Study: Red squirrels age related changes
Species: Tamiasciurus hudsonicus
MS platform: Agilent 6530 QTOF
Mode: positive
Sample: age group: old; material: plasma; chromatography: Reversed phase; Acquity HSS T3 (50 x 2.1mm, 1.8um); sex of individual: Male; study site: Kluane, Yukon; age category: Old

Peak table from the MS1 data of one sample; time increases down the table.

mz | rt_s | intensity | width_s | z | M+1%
849.939 | 1166 | 7.6e3 | 16 | - | -
243.195 | 1166 | 4.9e3 | 5 | - | -
850.310 | 1166 | 3.3e3 | 10 | - | -
400.307 | 1167 | 1.7e4 | 6 | 1 | 27
423.202 | 1167 | 4.9e3 | 11 | - | -
999.237 | 1167 | 4.1e3 | 5 | - | -
529.315 | 1168 | 1.4e4 | 5 | 1 | 34
299.201 | 1168 | 8.7e3 | 5 | 1 | 23
435.290 | 1168 | 8.1e3 | 5 | 1 | 33
437.197 | 1168 | 6.9e3 | 5 | 1 | 25
634.418 | 1168 | 5.5e3 | 6 | 1 | 44
323.221 | 1168 | 9.0e3 | 5 | - | -
307.159 | 1168 | 4.6e3 | 4 | - | -
847.816 | 1169 | 3.5e3 | 5 | - | -
277.182 | 1169 | 7.4e3 | 9 | - | -
872.951 | 1169 | 6.4e3 | 14 | - | -
997.655 | 1170 | 6.9e3 | 14 | - | -
872.827 | 1170 | 5.5e3 | 15 | - | -
293.206 | 1170 | 2.9e3 | 6 | - | -
997.515 | 1170 | 7.9e3 | 14 | - | -
997.934 | 1170 | 3.7e3 | 11 | - | -
848.189 | 1171 | 9.2e3 | 14 | - | -
848.311 | 1171 | 7.5e3 | 15 | - | -
997.374 | 1171 | 7.3e3 | 13 | - | -
969.638 | 1171 | 6.6e3 | 11 | - | -
309.207 | 1171 | 6.4e3 | 6 | 1 | 21
997.795 | 1171 | 5.3e3 | 13 | - | -
969.782 | 1171 | 4.8e3 | 14 | 1 | 92
848.065 | 1171 | 9.0e3 | 13 | - | -
331.190 | 1171 | 8.0e3 | 5 | 1 | 21
848.430 | 1171 | 5.9e3 | 13 | - | -
997.235 | 1171 | 5.5e3 | 4 | - | -
873.321 | 1171 | 4.1e3 | 11 | - | -
969.216 | 1172 | 1.6e4 | 14 | - | -
969.498 | 1172 | 1.0e4 | 14 | - | -
873.075 | 1172 | 5.2e3 | 16 | - | -
235.168 | 1172 | 4.0e3 | 6 | - | -
872.699 | 1172 | 4.0e3 | 11 | 2 | 129
969.075 | 1172 | 1.4e4 | 14 | - | -
969.357 | 1172 | 1.3e4 | 14 | - | -
